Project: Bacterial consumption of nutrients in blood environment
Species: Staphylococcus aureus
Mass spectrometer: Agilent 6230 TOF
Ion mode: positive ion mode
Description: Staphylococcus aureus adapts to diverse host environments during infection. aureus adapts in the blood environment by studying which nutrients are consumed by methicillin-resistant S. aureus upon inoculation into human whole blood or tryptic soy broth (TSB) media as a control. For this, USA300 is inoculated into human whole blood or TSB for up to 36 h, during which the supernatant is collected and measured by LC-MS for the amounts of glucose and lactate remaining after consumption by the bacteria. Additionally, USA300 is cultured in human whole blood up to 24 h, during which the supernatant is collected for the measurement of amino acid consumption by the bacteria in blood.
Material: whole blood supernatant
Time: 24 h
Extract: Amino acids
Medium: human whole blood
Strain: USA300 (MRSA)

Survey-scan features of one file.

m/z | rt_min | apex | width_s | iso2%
231.114 | 8.51 | 6.4e3 | 7 | -
405.115 | 8.53 | 1.6e4 | 187 | -
365.171 | 8.53 | 8.2e3 | 105 | -
277.112 | 8.55 | 8.9e3 | 7 | -
125.068 | 8.55 | 7.6e3 | 33 | -
394.255 | 8.55 | 7.4e3 | 9 | -
504.343 | 8.55 | 6.2e3 | 41 | -
384.162 | 8.56 | 1.2e4 | 28 | -
269.106 | 8.58 | 1.2e4 | 201 | -
293.172 | 8.58 | 7.2e3 | 77 | -
482.282 | 8.58 | 6.7e3 | 99 | -
116.113 | 8.60 | 1.1e4 | 27 | -
429.308 | 8.60 | 1.1e4 | 49 | -
505.192 | 8.60 | 8.8e3 | 182 | -
266.166 | 8.60 | 7.0e3 | 17 | -
217.114 | 8.61 | 1.0e4 | 24 | -
278.221 | 8.61 | 9.5e3 | 18 | -
111.048 | 8.61 | 9.3e3 | 22 | -
391.087 | 8.61 | 8.4e3 | 180 | -
83.058 | 8.61 | 7.8e3 | 18 | -
82.992 | 8.63 | 1.1e4 | 88 | -
125.061 | 8.63 | 8.3e3 | 207 | -
445.300 | 8.63 | 7.8e3 | 16 | -
357.248 | 8.63 | 6.9e3 | 89 | -
541.256 | 8.63 | 6.5e3 | 17 | -
62.063 | 8.65 | 2.6e4 | 25 | -
147.075 | 8.65 | 9.7e3 | 13 | -
146.984 | 8.65 | 6.7e3 | 64 | -
84.086 | 8.66 | 1.6e4 | 21 | -
679.443 | 8.66 | 7.2e3 | 235 | -
517.359 | 8.66 | 6.7e3 | 131 | -
102.091 | 8.68 | 2.7e4 | 44 | -
124.073 | 8.68 | 2.0e4 | 205 | -
194.123 | 8.68 | 1.9e4 | 35 | -
429.312 | 8.68 | 1.2e4 | 28 | -
416.052 | 8.68 | 7.5e3 | 197 | -
228.154 | 8.68 | 6.4e3 | 25 | -
131.120 | 8.70 | 2.3e4 | 49 | -
83.062 | 8.70 | 8.2e3 | 21 | -
520.347 | 8.70 | 7.1e3 | 45 | -
282.284 | 8.70 | 6.6e3 | 212 | -
171.194 | 8.71 | 3.4e4 | 21 | -
185.173 | 8.71 | 2.5e4 | 13 | -
124.083 | 8.71 | 2.1e4 | 14 | -
342.871 | 8.71 | 1.5e4 | 21 | -
191.059 | 8.71 | 8.6e3 | 63 | -
87.096 | 8.71 | 8.3e3 | 21 | -
185.170 | 8.73 | 2.7e4 | 16 | -
189.125 | 8.73 | 1.1e4 | 14 | -
767.158 | 8.73 | 9.2e3 | 260 | -
485.273 | 8.75 | 1.1e4 | 56 | -
150.082 | 8.75 | 9.0e3 | 23 | -
265.170 | 8.75 | 7.5e3 | 11 | -
490.227 | 8.75 | 6.7e3 | 34 | -
410.855 | 8.76 | 1.5e4 | 102 | -
189.128 | 8.76 | 1.1e4 | 17 | -
391.217 | 8.78 | 2.7e4 | 15 | 15
177.142 | 8.78 | 1.3e4 | 10 | -
562.803 | 8.78 | 9.1e3 | 79 | -
167.099 | 8.78 | 8.6e3 | 22 | -
409.195 | 8.78 | 7.1e3 | 24 | -
646.763 | 8.83 | 8.2e3 | 65 | -
475.332 | 8.85 | 1.6e4 | 19 | -
517.315 | 8.85 | 1.3e4 | 17 | -
494.817 | 8.85 | 1.2e4 | 101 | -
928.662 | 8.85 | 1.2e4 | 18 | -
116.120 | 8.85 | 1.1e4 | 29 | -
158.049 | 8.85 | 1.0e4 | 7 | -
409.199 | 8.85 | 8.0e3 | 37 | -
484.310 | 8.86 | 2.8e4 | 19 | -
429.303 | 8.86 | 9.2e3 | 49 | -
202.189 | 8.88 | 2.2e4 | 22 | -
342.869 | 8.88 | 2.0e4 | 116 | -
578.778 | 8.88 | 9.2e3 | 72 | -
927.660 | 8.90 | 1.9e4 | 17 | -
559.296 | 8.90 | 1.1e4 | 15 | -
591.393 | 8.90 | 1.1e4 | 253 | -
484.820 | 8.90 | 1.0e4 | 16 | -
601.270 | 8.90 | 8.1e3 | 18 | -
230.170 | 8.90 | 6.8e3 | 8 | -
567.287 | 8.91 | 1.6e4 | 15 | -
181.113 | 8.91 | 9.2e3 | 8 | -
662.736 | 8.93 | 8.1e3 | 65 | -
946.634 | 8.93 | 6.5e3 | 16 | -
489.321 | 8.95 | 8.2e3 | 243 | -
322.189 | 8.95 | 6.7e3 | 6 | -
229.163 | 8.96 | 3.0e4 | 36 | -
354.236 | 8.96 | 1.4e4 | 90 | -
547.368 | 8.96 | 1.4e4 | 254 | -
295.219 | 8.96 | 7.4e3 | 14 | -
230.174 | 8.96 | 7.2e3 | 19 | -
587.280 | 8.96 | 6.8e3 | 142 | -
199.186 | 8.96 | 6.6e3 | 53 | -
229.153 | 8.98 | 3.0e4 | 15 | -
503.334 | 8.98 | 1.6e4 | 15 | -
426.822 | 8.98 | 1.6e4 | 15 | -
401.123 | 8.98 | 1.5e4 | 15 | -
510.784 | 8.98 | 1.3e4 | 15 | -
422.303 | 8.98 | 1.3e4 | 15 | -
276.871 | 8.98 | 9.5e3 | 15 | -
